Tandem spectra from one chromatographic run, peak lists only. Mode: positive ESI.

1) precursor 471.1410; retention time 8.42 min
> 149.024 (83)
> 150.029 (4)
> 171.044 (5)
> 171.053 (4)
> 189.055 (77)
> 207.065 (65)
> 247.094 (8)
> 247.105 (11)
> 265.106 (8)
> 266.112 (4)
> 297.041 (97)
> 298.042 (7)
> 306.121 (4)
> 337.068 (4)
> 339.086 (8)
> 355.083 (100)
> 355.231 (4)
> 356.086 (14)
> 413.126 (13)
> 414.129 (6)

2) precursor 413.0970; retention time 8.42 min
> 149.024 (70)
> 189.056 (42)
> 207.065 (12)
> 290.135 (22)
> 291.134 (13)
> 297.041 (100)
> 298.040 (10)
> 355.082 (34)

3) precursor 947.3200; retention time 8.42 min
> 659.175 (100)
> 660.178 (27)
> 681.156 (88)
> 682.161 (28)
> 947.315 (8)

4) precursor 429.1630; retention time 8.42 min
> 136.922 (43)
> 138.920 (4)
> 231.134 (5)
> 305.115 (46)
> 306.118 (100)
> 307.107 (30)
> 309.146 (9)
> 389.189 (4)

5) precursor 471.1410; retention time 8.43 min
> 149.024 (90)
> 189.056 (100)
> 190.057 (7)
> 190.066 (6)
> 207.068 (65)
> 247.096 (16)
> 265.099 (7)
> 265.110 (8)
> 297.041 (92)
> 298.042 (12)
> 307.105 (9)
> 339.082 (8)
> 340.099 (5)
> 355.083 (92)
> 356.075 (8)
> 356.091 (6)
> 413.124 (12)

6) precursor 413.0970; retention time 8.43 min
> 149.023 (51)
> 189.056 (40)
> 207.065 (18)
> 289.135 (6)
> 290.138 (16)
> 291.132 (10)
> 297.041 (100)
> 298.045 (11)
> 355.087 (19)

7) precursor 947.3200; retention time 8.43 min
> 659.173 (100)
> 660.166 (11)
> 660.185 (20)
> 681.158 (67)
> 682.163 (23)
> 947.310 (9)

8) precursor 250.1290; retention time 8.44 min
> 220.115 (8)
> 221.121 (100)
> 222.127 (29)
> 235.136 (36)

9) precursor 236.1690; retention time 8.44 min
> 91.054 (5)
> 206.096 (8)
> 207.104 (4)
> 208.118 (4)
> 220.115 (9)
> 221.124 (100)
> 222.124 (14)
> 222.134 (6)
> 234.194 (5)

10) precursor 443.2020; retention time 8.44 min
> 112.968 (13)
> 113.963 (26)
> 113.969 (16)
> 154.971 (11)
> 193.919 (24)
> 203.142 (16)
> 231.135 (21)
> 231.147 (60)
> 232.149 (12)
> 234.925 (11)
> 235.136 (26)
> 235.170 (38)
> 236.141 (13)
> 240.129 (16)
> 241.122 (57)
> 241.136 (31)
> 259.133 (58)
> 260.141 (15)
> 263.166 (86)
> 273.149 (48)
> 282.152 (16)
> 291.153 (64)
> 291.169 (81)
> 292.164 (16)
> 319.156 (100)
> 320.081 (11)
> 320.160 (28)
> 321.096 (18)

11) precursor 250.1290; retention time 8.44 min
> 208.114 (4)
> 220.113 (9)
> 221.121 (100)
> 222.127 (19)
> 234.136 (5)
> 235.135 (42)
> 236.142 (4)

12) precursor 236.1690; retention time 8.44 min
> 108.090 (4)
> 121.103 (8)
> 133.102 (5)
> 153.075 (4)
> 192.094 (4)
> 194.096 (4)
> 207.105 (5)
> 208.108 (10)
> 220.117 (18)
> 221.120 (100)
> 222.124 (17)

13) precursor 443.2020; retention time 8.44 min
> 113.964 (32)
> 113.971 (30)
> 125.104 (13)
> 154.965 (13)
> 189.095 (12)
> 193.923 (38)
> 199.118 (11)
> 213.124 (23)
> 217.130 (18)
> 231.136 (39)
> 231.148 (79)
> 235.137 (39)
> 239.113 (16)
> 240.127 (23)
> 241.129 (60)
> 245.115 (12)
> 245.150 (13)
> 259.134 (84)
> 263.166 (47)
> 273.151 (27)
> 277.151 (20)
> 291.162 (100)
> 292.176 (11)
> 316.207 (11)
> 319.158 (75)
> 320.082 (15)
> 320.159 (29)
> 355.215 (15)

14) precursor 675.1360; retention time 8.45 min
> 425.060 (29)
> 593.247 (100)
> 594.251 (19)

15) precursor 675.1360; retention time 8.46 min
> 425.060 (20)
> 593.248 (100)
> 594.247 (19)

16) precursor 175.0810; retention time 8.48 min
> 77.037 (6)
> 79.062 (10)
> 91.055 (100)
> 105.069 (18)
> 105.075 (14)
> 115.058 (23)
> 116.044 (6)
> 117.069 (29)
> 119.087 (50)
> 121.063 (10)
> 129.071 (16)
> 131.088 (6)
> 132.087 (9)
> 133.064 (7)
> 141.067 (37)
> 142.078 (35)
> 142.087 (32)
> 143.082 (42)
> 145.063 (39)
> 145.096 (11)
> 145.993 (9)
> 146.063 (6)
> 159.081 (20)
> 159.088 (54)
> 160.032 (10)
> 160.084 (13)
> 160.091 (17)
> 161.114 (6)

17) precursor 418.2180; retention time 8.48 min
> 147.117 (6)
> 175.111 (21)
> 203.108 (100)
> 204.107 (11)
> 207.139 (14)
> 217.118 (4)
> 231.103 (21)
> 232.103 (4)
> 235.137 (52)
> 236.138 (7)
> 249.141 (8)
> 249.150 (19)
> 249.166 (7)
> 263.129 (57)
> 263.143 (11)
> 264.129 (4)
> 264.137 (4)
> 277.146 (76)
> 278.147 (8)
> 281.176 (17)

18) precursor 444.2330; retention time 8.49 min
> 113.965 (100)
> 114.967 (7)
> 154.964 (11)
> 193.917 (21)
> 193.929 (8)
> 204.126 (10)
> 207.145 (9)
> 221.120 (9)
> 231.101 (7)
> 235.135 (16)
> 237.087 (9)
> 239.120 (10)
> 241.116 (15)
> 241.128 (30)
> 241.135 (9)
> 243.066 (9)
> 243.138 (10)
> 249.149 (16)
> 263.129 (26)
> 264.163 (8)
> 266.979 (8)
> 277.141 (20)
> 278.148 (7)
> 279.158 (7)
> 282.154 (7)
> 282.164 (9)
> 363.319 (9)
> 426.378 (7)

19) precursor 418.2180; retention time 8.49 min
> 175.113 (20)
> 203.108 (100)
> 204.114 (11)
> 231.099 (14)
> 235.123 (5)
> 235.132 (18)
> 235.143 (14)
> 245.123 (6)
> 249.140 (4)
> 249.153 (22)
> 263.129 (47)
> 264.131 (8)
> 277.147 (53)
> 278.151 (18)
> 278.161 (4)
> 281.180 (13)
> 309.177 (4)
> 341.199 (4)

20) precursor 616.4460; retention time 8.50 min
> 59.051 (7)
> 115.076 (17)
> 117.091 (100)
> 118.099 (5)
> 175.134 (54)
> 176.131 (5)
> 233.173 (11)
> 233.182 (17)
> 251.193 (5)
> 291.229 (8)
> 327.101 (5)
> 327.113 (5)
> 328.111 (6)
> 328.306 (5)
> 349.259 (6)
> 402.757 (6)
> 554.282 (4)

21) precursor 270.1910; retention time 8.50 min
> 110.119 (25)
> 124.128 (10)
> 127.082 (12)
> 169.099 (19)
> 171.118 (19)
> 185.113 (28)
> 185.125 (75)
> 186.127 (24)
> 198.130 (50)
> 198.140 (13)
> 199.135 (16)
> 199.143 (32)
> 200.146 (12)
> 206.032 (11)
> 212.129 (12)
> 212.150 (30)
> 213.150 (100)
> 213.164 (13)
> 226.167 (24)
> 227.180 (10)
> 239.086 (16)
> 239.096 (26)
> 241.189 (39)
> 252.177 (60)
> 253.158 (10)
> 254.105 (13)
> 254.114 (51)
> 270.188 (80)

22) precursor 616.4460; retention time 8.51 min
> 59.049 (12)
> 59.056 (4)
> 115.070 (5)
> 115.081 (4)
> 117.091 (100)
> 117.101 (13)
> 118.091 (5)
> 175.133 (43)
> 175.142 (12)
> 176.137 (9)
> 233.172 (22)
> 233.180 (12)
> 291.227 (6)
> 311.132 (4)
> 327.109 (12)
> 481.117 (6)
> 523.166 (5)
> 529.258 (7)
> 535.302 (4)
> 599.431 (6)

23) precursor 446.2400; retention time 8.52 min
> 95.092 (17)
> 97.106 (15)
> 115.962 (42)
> 115.970 (36)
> 123.121 (19)
> 143.003 (20)
> 153.080 (23)
> 155.996 (13)
> 173.143 (13)
> 195.923 (100)
> 211.099 (13)
> 223.093 (12)
> 241.110 (45)
> 241.117 (25)
> 277.153 (15)
> 279.154 (32)
> 281.126 (15)
> 292.230 (14)
> 299.185 (54)
> 305.108 (23)
> 306.254 (13)
> 311.139 (26)
> 323.079 (20)
> 330.279 (21)
> 348.290 (90)
> 348.305 (24)
> 428.255 (15)
> 446.242 (13)

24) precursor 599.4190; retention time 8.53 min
> 117.091 (30)
> 117.101 (11)
> 142.941 (6)
> 175.130 (5)
> 311.129 (100)
> 312.130 (18)

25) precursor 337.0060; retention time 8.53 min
> 67.060 (32)
> 116.032 (25)
> 135.085 (36)
> 137.062 (76)
> 140.047 (32)
> 151.075 (27)
> 179.122 (27)
> 201.164 (48)
> 207.134 (66)
> 209.141 (28)
> 219.179 (48)
> 221.149 (43)
> 222.119 (26)
> 225.093 (28)
> 233.164 (42)
> 235.143 (39)
> 236.162 (39)
> 236.236 (26)
> 254.890 (41)
> 255.111 (53)
> 263.160 (50)
> 265.021 (50)
> 277.171 (100)
> 277.187 (67)
> 277.201 (26)
> 281.054 (61)
> 297.191 (42)
> 305.222 (54)

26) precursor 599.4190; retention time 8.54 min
> 99.081 (4)
> 115.076 (8)
> 117.091 (28)
> 142.940 (6)
> 175.134 (9)
> 233.177 (6)
> 311.129 (100)
> 312.132 (14)
> 441.987 (5)

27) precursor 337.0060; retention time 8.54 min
> 80.026 (12)
> 91.061 (13)
> 93.036 (14)
> 114.093 (27)
> 126.101 (14)
> 136.088 (21)
> 151.077 (23)
> 165.093 (32)
> 166.094 (33)
> 173.099 (21)
> 176.148 (30)
> 177.087 (22)
> 184.085 (13)
> 189.030 (22)
> 191.137 (14)
> 210.094 (14)
> 220.177 (21)
> 221.130 (37)
> 221.151 (21)
> 223.101 (18)
> 236.115 (26)
> 248.977 (13)
> 249.131 (18)
> 263.168 (62)
> 281.047 (50)
> 291.192 (100)
> 296.206 (19)
> 305.217 (29)

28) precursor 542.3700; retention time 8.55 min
> 101.061 (100)
> 117.095 (8)
> 472.900 (5)
> 513.907 (5)

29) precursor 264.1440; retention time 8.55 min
> 134.107 (29)
> 145.102 (12)
> 149.024 (19)
> 161.048 (21)
> 162.049 (13)
> 163.045 (16)
> 165.018 (12)
> 179.091 (37)
> 191.090 (25)
> 207.029 (13)
> 207.035 (35)
> 209.146 (36)
> 220.111 (21)
> 220.118 (28)
> 221.127 (100)
> 222.116 (13)
> 222.130 (78)
> 223.123 (15)
> 235.135 (38)
> 235.147 (17)
> 236.138 (16)
> 237.138 (15)
> 249.142 (22)
> 249.158 (55)
> 250.074 (19)
> 250.153 (15)
> 257.869 (13)
> 264.141 (30)

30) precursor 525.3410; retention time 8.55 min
> 101.061 (100)
> 135.119 (5)
> 163.054 (4)
> 167.078 (4)
> 171.112 (8)
> 238.147 (7)
> 284.145 (6)
> 284.154 (14)
> 284.186 (5)
> 285.171 (7)
> 286.165 (4)
> 287.155 (4)
> 324.077 (5)
> 337.265 (4)
> 343.203 (8)
> 363.188 (5)
> 378.711 (4)
> 390.172 (4)
> 398.216 (5)
> 439.110 (10)
> 439.208 (4)
> 441.228 (5)
> 454.933 (4)
> 468.273 (4)
> 479.313 (4)
> 486.364 (10)
> 508.260 (4)
> 525.339 (35)

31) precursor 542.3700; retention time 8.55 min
> 101.061 (100)
> 117.072 (8)
> 194.155 (6)
> 213.086 (8)
> 215.767 (7)
> 260.133 (5)
> 311.137 (9)
> 372.217 (6)

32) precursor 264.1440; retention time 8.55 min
> 69.069 (11)
> 105.073 (19)
> 107.083 (14)
> 121.033 (15)
> 122.104 (12)
> 148.086 (13)
> 182.089 (14)
> 193.068 (11)
> 198.085 (12)
> 204.091 (20)
> 207.032 (16)
> 220.114 (15)
> 221.113 (27)
> 221.121 (100)
> 221.160 (27)
> 222.120 (27)
> 222.131 (53)
> 224.144 (13)
> 234.097 (14)
> 234.120 (13)
> 234.144 (23)
> 235.133 (77)
> 235.147 (49)
> 236.137 (23)
> 246.047 (14)
> 248.157 (12)
> 249.149 (58)
> 250.163 (12)

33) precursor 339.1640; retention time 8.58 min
> 126.038 (5)
> 156.044 (5)
> 204.110 (5)
> 219.174 (100)
> 238.145 (8)

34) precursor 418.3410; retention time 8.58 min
> 203.107 (17)
> 219.176 (100)
> 235.135 (8)
> 263.126 (8)
> 318.779 (9)
> 319.295 (4)

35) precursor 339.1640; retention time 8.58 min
> 123.042 (12)
> 219.154 (12)
> 219.174 (100)

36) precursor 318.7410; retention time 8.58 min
> 94.074 (10)
> 108.088 (8)
> 112.081 (13)
> 115.052 (8)
> 126.040 (16)
> 129.062 (11)
> 143.086 (14)
> 145.105 (21)
> 146.109 (36)
> 147.107 (10)
> 156.044 (12)
> 157.070 (12)
> 159.116 (14)
> 159.125 (18)
> 160.119 (29)
> 177.101 (16)
> 187.001 (11)
> 203.112 (17)
> 218.059 (9)
> 223.138 (14)
> 228.163 (13)
> 230.214 (16)
> 249.885 (11)
> 260.159 (13)
> 271.207 (11)
> 272.209 (100)
> 279.172 (26)
> 279.181 (9)

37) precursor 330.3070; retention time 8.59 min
> 70.066 (9)
> 88.077 (33)
> 88.083 (9)
> 102.090 (6)
> 102.096 (16)
> 106.087 (50)
> 268.305 (7)
> 286.314 (9)
> 312.327 (100)
> 313.327 (13)

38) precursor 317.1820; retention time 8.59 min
> 119.086 (5)
> 145.101 (52)
> 147.115 (5)
> 147.123 (4)
> 159.117 (33)
> 173.133 (9)
> 187.153 (4)
> 197.140 (6)
> 218.119 (6)
> 229.198 (8)
> 243.210 (27)
> 271.206 (100)
> 272.213 (14)

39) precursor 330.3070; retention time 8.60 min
> 70.066 (6)
> 88.071 (8)
> 88.076 (16)
> 102.093 (21)
> 106.088 (43)
> 106.096 (11)
> 115.064 (5)
> 162.063 (7)
> 234.826 (7)
> 286.323 (18)
> 312.328 (100)
> 313.326 (15)
> 313.339 (13)
> 313.354 (6)

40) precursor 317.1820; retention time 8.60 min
> 105.077 (4)
> 119.085 (7)
> 145.103 (57)
> 147.124 (5)
> 159.118 (33)
> 173.136 (7)
> 197.141 (8)
> 215.141 (7)
> 218.118 (4)
> 227.185 (14)
> 229.197 (7)
> 243.211 (25)
> 244.215 (5)
> 253.198 (9)
> 253.210 (4)
> 271.207 (100)
> 272.211 (20)

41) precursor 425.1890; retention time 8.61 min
> 110.035 (11)
> 123.045 (9)
> 138.063 (5)
> 210.086 (24)
> 210.095 (8)
> 343.132 (100)
> 344.140 (12)

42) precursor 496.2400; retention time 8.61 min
> 133.084 (37)
> 135.079 (31)
> 140.086 (32)
> 142.087 (47)
> 143.024 (65)
> 147.111 (31)
> 149.023 (31)
> 159.102 (32)
> 187.097 (35)
> 193.132 (41)
> 210.093 (35)
> 218.988 (37)
> 223.093 (77)
> 227.089 (35)
> 233.115 (34)
> 237.076 (37)
> 253.146 (38)
> 282.310 (100)
> 309.118 (32)
> 311.154 (53)
> 351.020 (35)
> 384.120 (32)
> 414.271 (37)
> 426.153 (50)
> 436.291 (37)
> 452.248 (37)
> 461.241 (38)
> 478.320 (38)

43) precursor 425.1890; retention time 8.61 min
> 110.034 (13)
> 138.068 (8)
> 210.087 (30)
> 211.094 (6)
> 343.132 (100)
> 344.141 (13)

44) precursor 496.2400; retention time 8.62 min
> 147.083 (51)
> 149.022 (57)
> 149.112 (82)
> 175.094 (45)
> 177.110 (45)
> 177.132 (39)
> 207.101 (39)
> 223.097 (82)
> 223.272 (45)
> 242.170 (49)
> 248.142 (43)
> 268.226 (82)
> 288.116 (49)
> 323.228 (39)
> 361.178 (47)
> 380.281 (55)
> 390.941 (45)
> 395.187 (47)
> 415.157 (71)
> 415.232 (39)
> 416.322 (100)
> 417.333 (41)
> 422.154 (47)
> 433.123 (41)
> 436.240 (63)
> 455.299 (61)
> 456.382 (55)
> 461.143 (43)

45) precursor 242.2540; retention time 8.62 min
> 57.074 (7)
> 71.083 (7)
> 71.089 (14)
> 85.104 (4)
> 102.095 (7)
> 105.077 (4)
> 118.080 (4)
> 119.063 (5)
> 132.086 (5)
> 137.096 (4)
> 145.103 (6)
> 171.109 (15)
> 185.118 (6)
> 185.133 (10)
> 198.096 (6)
> 199.135 (11)
> 200.205 (5)
> 201.085 (6)
> 201.200 (8)
> 201.214 (20)
> 213.064 (8)
> 228.087 (34)
> 228.098 (100)

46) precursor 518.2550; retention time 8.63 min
> 100.121 (45)
> 117.092 (29)
> 118.087 (36)
> 124.079 (29)
> 198.195 (70)
> 201.134 (33)
> 207.117 (34)
> 225.081 (37)
> 249.198 (29)
> 260.112 (29)
> 260.138 (43)
> 278.092 (33)
> 353.111 (29)
> 367.146 (30)
> 395.163 (33)
> 396.124 (76)
> 420.347 (95)
> 433.209 (100)
> 437.189 (72)
> 438.157 (36)
> 441.744 (40)
> 456.211 (35)
> 457.344 (39)
> 459.253 (48)
> 472.191 (29)
> 474.652 (34)
> 479.237 (31)
> 501.342 (42)

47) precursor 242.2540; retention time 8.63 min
> 57.066 (17)
> 57.074 (61)
> 67.054 (13)
> 70.064 (6)
> 71.051 (7)
> 71.085 (90)
> 85.105 (41)
> 86.114 (12)
> 97.100 (5)
> 109.104 (7)
> 114.962 (10)
> 128.074 (14)
> 131.091 (6)
> 137.028 (6)
> 144.061 (6)
> 157.945 (6)
> 159.123 (6)
> 171.099 (10)
> 177.074 (5)
> 186.096 (6)
> 196.082 (7)
> 197.132 (9)
> 199.138 (6)
> 200.102 (5)
> 201.204 (14)
> 206.831 (6)
> 226.087 (10)
> 228.099 (100)

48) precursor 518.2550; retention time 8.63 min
> 74.099 (48)
> 131.083 (48)
> 144.077 (64)
> 147.082 (59)
> 203.119 (73)
> 218.078 (50)
> 238.983 (61)
> 239.211 (75)
> 245.139 (93)
> 313.106 (66)
> 338.178 (50)
> 373.212 (66)
> 387.304 (45)
> 396.102 (52)
> 396.123 (100)
> 398.108 (57)
> 431.247 (55)
> 436.177 (66)
> 437.136 (71)
> 437.213 (96)
> 449.701 (46)
> 455.300 (54)
> 458.284 (64)
> 461.233 (91)
> 463.238 (55)
> 478.260 (54)
> 501.274 (57)
> 501.321 (91)

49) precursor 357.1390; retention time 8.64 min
> 105.036 (19)
> 109.061 (19)
> 119.085 (19)
> 127.071 (25)
> 137.106 (18)
> 142.995 (24)
> 147.122 (34)
> 159.110 (18)
> 167.066 (18)
> 173.136 (20)
> 184.880 (25)
> 187.058 (24)
> 187.136 (19)
> 193.074 (19)
> 199.076 (19)
> 225.217 (19)
> 237.158 (18)
> 254.244 (18)
> 276.191 (31)
> 296.295 (100)
> 296.311 (42)
> 297.301 (91)
> 297.319 (21)
> 316.172 (18)
> 316.201 (18)
> 334.704 (21)
> 339.273 (24)
> 341.149 (21)

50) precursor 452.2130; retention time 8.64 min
> 119.085 (29)
> 153.132 (43)
> 169.951 (58)
> 179.191 (32)
> 203.087 (27)
> 229.197 (56)
> 241.128 (25)
> 255.125 (27)
> 261.096 (32)
> 262.126 (56)
> 263.152 (30)
> 296.137 (27)
> 316.142 (29)
> 323.045 (73)
> 325.140 (30)
> 329.720 (34)
> 335.236 (28)
> 343.119 (29)
> 365.157 (30)
> 370.140 (100)
> 370.214 (37)
> 371.126 (78)
> 371.140 (59)
> 376.665 (35)
> 406.260 (61)
> 411.238 (52)
> 434.224 (32)
> 435.354 (30)

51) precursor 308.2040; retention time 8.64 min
> 79.060 (70)
> 95.086 (23)
> 97.100 (27)
> 113.078 (23)
> 135.118 (26)
> 145.102 (44)
> 150.092 (24)
> 152.904 (29)
> 161.094 (50)
> 163.120 (51)
> 165.084 (24)
> 189.040 (30)
> 217.098 (33)
> 218.186 (27)
> 220.114 (34)
> 230.131 (30)
> 236.062 (28)
> 250.914 (28)
> 252.097 (24)
> 263.095 (64)
> 266.162 (29)
> 267.148 (28)
> 267.182 (100)
> 267.218 (26)
> 268.218 (31)
> 278.184 (42)
> 279.199 (29)
> 292.857 (24)

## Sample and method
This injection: run type: blank
Title: CoverCrop RootExudates LCMS/MS DDA
